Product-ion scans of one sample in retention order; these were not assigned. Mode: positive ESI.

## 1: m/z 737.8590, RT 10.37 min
mz,intensity
99.080,252
108.085,364
115.076,266
117.092,999
157.106,269
157.125,419
175.135,759
186.125,376
233.178,424
313.200,273
351.233,305
380.248,370
389.257,595
409.272,684
438.290,834
438.795,304
447.298,700
467.313,750
467.815,310
496.335,650
505.338,707
525.354,396
554.376,469
563.380,449
583.397,301
621.425,555
622.432,258
679.466,674

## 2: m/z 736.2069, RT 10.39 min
mz,intensity
87.044,315
115.076,311
117.092,999
157.104,331
157.124,435
175.135,660
186.126,319
215.150,250
233.177,359
313.202,434
351.228,263
380.253,511
389.254,525
409.269,599
438.292,847
438.798,329
447.296,837
467.315,627
467.814,336
496.334,576
496.839,417
505.337,612
525.356,417
554.382,224
563.379,433
621.422,390
679.466,420
680.469,228

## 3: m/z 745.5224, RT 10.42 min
mz,intensity
117.092,148
157.108,72
157.122,82
175.135,125
186.126,95
233.177,78
273.190,64
313.204,91
380.249,111
389.256,102
409.271,182
438.293,201
438.793,115
447.296,162
467.314,213
467.817,67
496.335,182
496.838,83
505.337,103
525.357,134
525.858,77
554.375,106
563.382,95
583.397,64
621.422,78
679.466,145
737.513,164
745.522,999

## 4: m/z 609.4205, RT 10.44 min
mz,intensity
115.075,31
117.092,44
155.079,52
157.103,24
174.074,65
203.094,66
204.093,26
209.034,35
232.116,53
233.116,23
247.050,29
249.066,50
261.136,36
307.106,44
313.201,36
331.211,25
371.247,29
380.249,46
389.253,57
409.273,36
438.292,42
447.298,82
467.315,24
481.236,24
496.336,29
505.336,53
563.383,68
609.419,999

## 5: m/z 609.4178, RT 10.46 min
mz,intensity
117.092,40
155.079,47
174.074,106
175.070,34
203.094,69
204.093,40
209.032,29
232.115,63
233.112,25
247.049,25
249.064,52
261.136,40
262.137,23
305.091,21
307.107,35
313.202,30
331.212,25
365.149,31
371.247,22
389.252,42
409.270,27
438.292,28
447.295,89
467.316,32
496.332,24
505.340,55
563.380,61
609.419,999

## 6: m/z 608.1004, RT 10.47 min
mz,intensity
99.081,258
115.076,288
117.091,537
155.080,379
174.073,999
175.070,365
203.096,546
232.115,842
233.114,241
249.065,394
261.137,410
307.107,326
313.202,274
351.232,270
365.145,301
371.242,233
380.249,356
389.255,853
409.270,400
438.294,545
447.296,747
448.303,223
467.315,302
467.817,220
496.334,337
505.337,736
506.341,297
563.383,423

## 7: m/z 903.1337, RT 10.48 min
mz,intensity
99.081,42
117.092,75
157.106,34
157.123,40
175.135,59
186.125,58
215.147,27
233.177,34
244.168,24
313.202,21
389.254,62
447.297,78
505.338,76
506.341,26
563.379,87
564.383,25
621.422,79
622.428,36
679.465,88
680.471,28
737.505,68
738.511,34
795.550,65
796.556,24
853.593,45
854.597,28
901.624,126
903.134,999

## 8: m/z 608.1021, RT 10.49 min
mz,intensity
99.081,395
117.092,483
155.080,797
157.104,350
174.074,696
175.071,277
175.134,396
186.126,279
203.095,710
232.116,576
233.115,398
249.062,366
261.138,475
307.108,292
313.205,483
331.210,317
365.146,376
380.249,323
389.254,999
409.272,440
423.192,289
438.291,382
447.296,832
467.314,477
481.233,272
496.334,297
505.340,947
563.382,810

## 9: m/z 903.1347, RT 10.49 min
mz,intensity
99.081,45
117.091,68
157.106,32
157.123,37
175.134,51
186.126,55
215.149,23
233.177,33
244.168,23
331.213,27
389.255,54
447.297,73
505.338,70
506.341,23
563.382,79
564.384,24
621.423,84
622.426,32
679.466,93
680.470,30
737.509,64
738.512,31
795.551,58
796.553,23
853.593,40
900.655,27
901.625,88
903.133,999

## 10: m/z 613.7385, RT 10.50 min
mz,intensity
155.081,255
174.074,490
175.072,242
203.094,353
207.018,127
209.034,225
211.029,133
232.117,315
247.051,203
249.064,399
251.060,222
261.137,180
305.092,158
307.109,258
309.102,152
365.150,280
389.253,168
423.189,209
447.299,263
481.233,147
505.338,251
539.277,173
563.381,309
597.316,127
610.087,588
610.421,999
610.755,440
611.090,131

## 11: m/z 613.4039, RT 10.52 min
mz,intensity
174.073,197
175.071,82
203.095,136
204.093,69
207.018,59
209.034,139
232.116,131
247.050,121
249.064,177
251.059,67
261.137,124
305.091,97
307.106,149
365.150,124
367.148,60
389.254,59
423.190,109
447.297,74
481.236,85
505.338,108
539.275,103
563.384,156
597.321,89
609.752,523
610.087,999
610.421,577
610.755,185
611.091,70

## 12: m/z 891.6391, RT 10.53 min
mz,intensity
99.081,361
108.087,240
115.075,381
117.092,999
157.105,289
157.123,445
175.135,911
186.126,387
215.147,213
233.177,580
331.213,247
389.255,505
447.296,664
505.337,581
563.381,511
564.386,174
621.421,534
679.465,509
680.471,185
737.508,474
738.512,192
795.551,380
796.547,150
853.590,233
887.606,381
888.112,781
888.614,443
889.110,225

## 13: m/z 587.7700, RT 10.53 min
mz,intensity
79.067,162
87.044,596
88.049,79
97.065,67
99.080,382
101.096,54
108.087,142
115.076,273
117.092,999
118.097,92
157.125,307
163.081,64
175.135,654
233.177,158
234.185,59
251.189,53
365.130,79
367.283,56
558.021,168
559.013,53
586.057,123

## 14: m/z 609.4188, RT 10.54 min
mz,intensity
117.091,45
155.080,42
174.073,78
175.072,27
175.134,35
203.094,64
204.094,24
209.034,27
232.116,63
247.050,24
249.065,56
261.136,40
307.106,26
313.202,32
331.213,27
365.148,31
380.249,30
389.255,54
409.271,35
423.190,24
438.290,36
447.296,91
467.315,29
496.336,24
505.338,70
539.277,22
563.381,69
609.419,999

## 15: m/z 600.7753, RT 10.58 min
mz,intensity
115.076,216
117.092,556
157.104,214
157.123,231
175.133,371
186.126,268
313.203,304
331.209,263
351.230,264
371.245,290
380.249,375
389.256,815
390.257,217
409.270,593
409.773,216
438.292,523
438.793,294
447.296,985
448.300,213
467.312,564
467.814,194
496.333,275
496.841,181
503.325,210
505.338,999
525.350,229
554.376,176
563.378,586

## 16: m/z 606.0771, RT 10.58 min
mz,intensity
117.092,650
155.079,285
157.103,242
174.072,521
175.134,278
203.096,608
232.115,452
261.136,277
313.201,417
351.227,311
371.245,310
380.251,503
389.253,759
390.258,247
409.271,567
409.772,284
429.283,243
438.289,518
438.793,341
447.297,999
448.298,370
467.314,411
467.817,279
496.335,479
496.842,265
505.336,756
525.355,284
563.382,531

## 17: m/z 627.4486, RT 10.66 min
mz,intensity
115.076,176
117.091,446
174.072,232
175.133,275
186.125,280
203.094,251
232.116,240
261.136,232
307.106,172
331.212,215
371.241,178
380.250,249
389.255,437
409.270,363
438.293,262
447.298,528
467.312,315
467.814,208
496.331,228
496.834,177
503.326,175
505.338,690
525.354,184
563.382,523
621.420,528
622.430,173
624.036,999
625.035,173

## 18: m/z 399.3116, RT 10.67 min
mz,intensity
115.964,104
133.977,54
149.987,44
163.079,50
399.311,999

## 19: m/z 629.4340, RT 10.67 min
mz,intensity
115.075,39
117.092,78
174.072,64
175.135,48
186.124,56
203.096,54
232.115,60
249.063,49
307.110,43
313.201,56
351.227,41
380.249,79
389.254,129
409.272,88
409.769,40
438.292,75
438.797,36
447.295,129
448.299,36
467.314,88
467.813,47
496.334,50
505.338,109
563.381,93
597.318,40
621.420,116
622.422,39
629.434,999

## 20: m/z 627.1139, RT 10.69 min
mz,intensity
117.092,397
155.080,261
157.105,235
174.073,381
175.133,373
186.126,210
203.095,289
232.117,334
233.177,310
331.212,261
351.230,311
371.243,240
380.249,442
389.255,617
409.271,386
429.286,239
438.291,562
447.296,755
448.301,225
467.315,405
467.815,268
496.333,371
505.339,539
525.354,227
563.380,659
621.423,641
622.426,228
624.038,999

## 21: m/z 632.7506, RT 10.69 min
mz,intensity
155.082,37
174.074,127
175.071,41
203.095,83
209.034,102
232.118,96
233.113,46
247.050,55
249.064,124
251.061,43
261.137,74
307.106,83
365.148,62
423.190,56
447.295,59
481.233,50
505.339,56
539.281,59
563.380,72
597.317,39
621.418,68
622.426,42
628.761,48
629.100,631
629.434,999
629.769,594
630.105,197
630.439,44

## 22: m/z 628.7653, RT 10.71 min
mz,intensity
115.076,20
117.092,43
155.079,24
174.074,51
175.135,34
203.095,47
232.116,48
247.051,23
249.065,37
261.137,27
313.201,33
331.211,28
351.230,33
371.241,23
380.248,38
389.254,75
409.271,62
438.292,52
438.792,26
447.295,84
467.312,58
496.333,25
505.338,82
539.278,20
563.378,69
621.424,84
622.427,30
628.765,999

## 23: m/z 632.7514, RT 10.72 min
mz,intensity
155.080,45
174.073,147
175.071,51
203.095,99
209.033,79
232.116,82
247.049,64
249.064,96
251.059,44
261.136,61
305.092,41
307.106,73
365.149,63
389.255,48
423.192,67
447.296,71
481.232,56
505.337,69
539.276,51
563.381,102
597.314,59
621.421,103
628.768,39
629.101,480
629.435,999
629.769,513
630.104,227
630.440,63

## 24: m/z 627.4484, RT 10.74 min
mz,intensity
117.092,622
174.074,444
175.133,363
186.125,252
203.095,400
232.116,438
313.202,408
331.213,326
371.244,269
380.249,395
389.255,832
409.272,559
409.772,242
438.293,548
438.795,262
447.296,999
448.301,223
467.315,589
467.815,239
496.334,406
496.835,224
505.340,855
506.340,252
525.356,339
554.373,218
563.381,790
621.420,835
624.040,347

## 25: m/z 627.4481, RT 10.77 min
mz,intensity
117.092,518
155.080,263
174.074,405
175.134,361
186.126,281
203.095,423
232.116,360
233.115,215
233.177,226
249.067,217
261.137,234
313.203,250
331.212,342
380.250,399
389.255,869
409.271,572
409.772,321
438.292,593
447.296,999
467.311,397
467.816,254
496.335,305
505.339,870
525.354,277
563.379,691
621.422,860
622.423,283
624.037,447

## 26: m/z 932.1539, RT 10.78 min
mz,intensity
99.081,40
117.091,76
157.104,36
157.123,60
175.134,54
186.126,51
215.147,29
233.176,33
331.214,23
389.255,65
447.297,72
505.338,74
506.342,25
563.380,73
564.385,25
621.423,86
622.425,33
679.465,79
680.469,30
737.508,78
738.510,38
795.551,73
796.552,39
853.592,40
911.632,31
929.680,25
930.642,23
932.154,999

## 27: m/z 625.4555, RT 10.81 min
mz,intensity
117.091,31
380.250,22
389.254,35
393.973,21
409.271,27
438.293,24
447.297,44
455.990,25
475.997,22
477.991,47
496.335,23
505.341,34
540.010,112
541.010,21
558.018,42
563.380,28
621.420,34
622.033,999
623.036,240

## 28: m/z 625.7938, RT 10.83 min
mz,intensity
117.091,104
174.073,48
175.134,57
186.125,47
232.115,58
313.201,61
331.210,55
371.243,46
380.249,64
389.254,153
409.272,95
438.292,97
438.791,63
447.296,177
467.315,103
467.818,53
496.334,74
496.837,47
505.340,132
525.356,50
540.008,111
541.015,84
563.379,120
621.420,138
622.033,594
622.426,55
623.035,999
624.040,174

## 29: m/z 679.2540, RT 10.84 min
mz,intensity
337.106,484
338.113,115
365.139,999
366.142,254

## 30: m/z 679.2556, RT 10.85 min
mz,intensity
337.107,489
338.111,92
365.077,33
365.138,999
366.142,203
367.151,29

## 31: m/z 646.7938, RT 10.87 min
mz,intensity
99.081,165
115.076,253
115.965,382
117.092,299
156.992,308
174.073,230
175.134,206
203.096,357
213.934,442
215.926,156
231.945,419
232.116,193
233.940,350
236.950,336
254.957,248
337.108,999
389.254,302
409.269,199
438.291,236
445.282,299
447.296,402
467.309,250
496.342,235
503.321,174
505.338,452
525.352,170
563.376,225
621.421,366

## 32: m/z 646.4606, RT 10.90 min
mz,intensity
115.076,504
115.965,476
117.091,873
156.992,464
174.073,351
175.135,431
186.125,367
203.095,358
213.933,653
231.944,581
232.116,367
233.941,362
236.948,364
261.138,355
337.108,650
380.245,607
389.252,999
409.268,588
438.288,457
438.794,416
447.296,979
448.298,456
467.313,491
467.819,369
496.337,574
505.336,840
563.382,864
621.422,757

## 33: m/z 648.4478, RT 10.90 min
mz,intensity
115.965,41
117.092,62
156.991,36
174.073,41
175.134,44
203.095,41
213.932,53
231.944,73
254.960,37
313.201,31
337.109,196
371.243,43
380.251,37
389.255,96
409.273,76
438.292,65
438.796,30
445.279,32
447.294,119
467.311,69
496.332,46
496.831,32
505.336,106
525.356,39
563.380,95
621.424,93
622.428,33
648.448,999

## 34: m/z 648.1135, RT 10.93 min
mz,intensity
99.081,32
117.091,69
174.074,36
175.133,47
186.125,34
203.094,27
231.944,29
232.116,29
313.202,34
331.211,35
337.107,86
351.227,31
371.243,31
380.248,43
389.252,73
409.269,55
409.770,33
438.291,66
438.794,36
447.295,104
467.312,59
496.333,53
505.336,82
525.354,38
563.380,89
621.422,81
622.424,37
648.113,999

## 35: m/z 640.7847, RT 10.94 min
mz,intensity
115.076,366
117.092,497
157.105,209
157.122,216
175.135,552
186.126,238
233.176,350
351.228,228
371.244,231
380.248,438
389.253,594
409.269,542
409.772,262
438.293,677
438.792,298
447.294,999
448.300,231
467.311,712
467.814,206
496.331,355
503.324,245
505.338,709
525.352,276
563.381,662
621.425,603
638.099,448
638.433,506
638.763,378

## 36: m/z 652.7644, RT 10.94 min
mz,intensity
155.080,90
174.074,279
175.071,164
203.094,282
209.034,178
232.116,124
233.115,128
247.049,189
249.063,193
261.137,148
290.158,101
305.092,137
307.103,187
337.107,999
338.110,204
365.152,170
423.189,142
447.295,189
481.234,103
505.340,130
539.279,137
563.386,179
597.320,109
621.417,231
648.781,169
649.115,669
649.450,480
649.785,247

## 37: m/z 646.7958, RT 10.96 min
mz,intensity
117.091,550
174.073,271
175.134,494
186.125,340
232.115,266
233.176,297
313.200,301
331.212,287
337.106,517
371.241,286
380.248,410
380.751,248
389.253,799
409.271,604
409.771,261
438.290,634
438.793,403
447.296,943
467.310,481
467.814,272
496.335,471
496.834,296
505.339,999
554.376,246
563.383,755
564.385,249
621.422,828
622.426,303

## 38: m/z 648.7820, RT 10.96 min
mz,intensity
117.091,79
157.105,36
175.134,58
186.125,36
203.094,36
232.115,39
313.201,45
331.211,37
337.108,100
351.229,46
371.247,41
380.248,63
389.254,134
409.270,95
409.772,64
438.291,102
438.791,49
447.296,160
467.311,88
467.815,38
496.330,68
496.836,36
505.339,118
525.354,62
563.379,118
621.423,126
622.426,49
648.782,999

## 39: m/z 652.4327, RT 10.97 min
mz,intensity
174.074,191
203.094,139
204.091,88
209.032,102
232.115,162
233.114,82
247.049,92
249.065,127
261.137,101
290.157,65
305.093,83
307.107,116
337.107,463
338.112,85
365.148,130
423.190,96
447.295,106
481.233,111
505.342,110
539.275,94
563.376,136
597.314,76
621.422,168
648.450,152
648.781,869
649.115,999
649.451,446
649.782,148

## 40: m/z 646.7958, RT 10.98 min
mz,intensity
99.081,265
117.092,639
175.134,391
232.117,244
233.177,255
313.201,329
331.210,340
337.106,255
351.229,247
371.242,320
380.250,497
389.254,848
409.271,590
409.771,326
438.290,591
438.791,373
447.295,999
448.298,260
467.313,642
467.815,285
496.332,420
496.836,277
505.337,812
506.340,254
525.351,275
563.380,881
621.422,831
622.426,326

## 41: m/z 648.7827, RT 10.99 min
mz,intensity
117.092,84
157.105,47
174.074,46
175.134,54
186.126,56
313.201,63
331.212,51
337.106,89
351.229,49
371.243,53
380.249,75
389.253,126
409.271,91
409.772,46
438.292,101
438.794,53
447.295,155
467.313,75
467.814,56
496.334,58
496.835,41
505.337,126
525.354,51
563.380,129
564.384,40
621.422,136
622.425,49
648.781,999

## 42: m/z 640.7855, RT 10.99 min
mz,intensity
117.091,645
157.106,225
157.122,297
175.134,433
186.125,304
233.176,263
313.201,312
351.228,295
371.241,343
380.248,481
389.254,687
409.270,637
409.773,241
429.285,214
438.292,582
438.798,238
447.297,999
448.298,222
467.312,507
467.813,246
496.333,440
496.835,197
505.339,721
506.341,210
525.353,223
563.380,568
564.383,204
621.421,480

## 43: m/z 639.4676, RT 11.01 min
mz,intensity
115.076,198
117.091,571
157.106,221
157.123,192
175.134,498
186.125,238
233.176,315
313.200,200
331.213,253
351.229,209
371.242,256
380.248,406
389.253,726
409.269,605
409.771,256
429.286,188
438.292,674
438.791,342
447.296,999
448.297,222
467.314,565
467.815,350
496.335,316
496.835,271
505.337,625
525.356,221
563.380,529
621.422,448

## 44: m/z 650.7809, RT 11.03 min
mz,intensity
174.073,29
232.116,24
249.065,22
307.107,23
337.107,46
447.295,23
505.338,27
563.378,26
621.419,27
648.113,820
648.447,999
648.782,609
649.116,242

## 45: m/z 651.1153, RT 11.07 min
mz,intensity
174.073,27
232.117,22
249.064,28
261.137,21
337.107,57
365.149,23
505.336,20
563.379,29
621.423,25
648.112,999
648.447,994
648.782,654
649.117,303
649.450,106

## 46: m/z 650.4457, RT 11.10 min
mz,intensity
117.092,22
174.073,23
249.064,24
337.107,77
389.255,33
447.298,33
505.338,30
563.382,34
621.421,32
648.112,926
648.447,999
648.782,610

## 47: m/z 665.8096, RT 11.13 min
mz,intensity
99.081,250
115.075,435
117.091,422
175.135,478
204.092,225
232.115,443
233.178,307
261.137,362
325.200,359
331.210,270
365.141,382
387.239,255
389.250,491
409.267,473
437.283,268
438.295,316
445.278,400
447.293,655
467.315,618
503.319,222
505.337,999
506.341,226
561.364,297
563.380,587
564.385,222
619.402,275
621.421,434
663.472,333

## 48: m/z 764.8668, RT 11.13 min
mz,intensity
99.081,86
115.075,66
117.091,132
157.105,71
175.134,93
186.126,95
313.203,64
380.251,134
389.254,128
409.269,158
438.293,249
438.799,80
447.295,117
467.310,218
467.815,106
496.335,161
496.837,114
505.336,110
525.355,126
525.857,89
554.375,92
554.877,87
563.379,93
583.398,85
621.421,117
679.461,108
737.503,135
764.869,999

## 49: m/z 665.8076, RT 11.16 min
mz,intensity
115.076,455
117.091,536
157.104,289
157.124,301
175.133,502
186.125,375
233.176,355
331.210,407
351.228,293
371.240,272
380.253,488
387.240,276
389.251,865
409.272,719
409.772,280
438.290,538
438.793,276
445.277,409
447.296,999
448.300,275
467.312,694
496.332,377
496.837,337
503.319,287
505.339,846
506.338,304
563.382,773
621.418,991

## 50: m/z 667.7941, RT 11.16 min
mz,intensity
115.076,43
117.091,56
157.107,29
175.133,32
203.095,37
232.114,30
313.203,37
331.213,35
351.227,33
380.248,49
389.255,78
409.270,72
409.771,26
437.285,28
438.291,64
438.790,27
445.279,29
447.295,91
448.296,28
467.313,60
467.813,34
496.333,56
496.833,36
505.339,81
525.355,40
563.380,58
621.421,89
667.794,999

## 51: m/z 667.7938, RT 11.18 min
mz,intensity
117.091,42
157.106,26
157.121,28
175.134,32
186.125,32
233.175,30
313.200,37
331.210,28
351.728,26
371.243,29
380.247,60
389.254,72
409.269,65
409.770,26
438.292,52
438.792,36
447.293,93
467.312,62
467.814,30
496.334,62
496.840,28
505.339,94
525.354,38
563.381,68
564.384,25
621.419,84
622.424,26
667.794,999

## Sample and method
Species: Homo sapiens
Instrument: maXis
Preparation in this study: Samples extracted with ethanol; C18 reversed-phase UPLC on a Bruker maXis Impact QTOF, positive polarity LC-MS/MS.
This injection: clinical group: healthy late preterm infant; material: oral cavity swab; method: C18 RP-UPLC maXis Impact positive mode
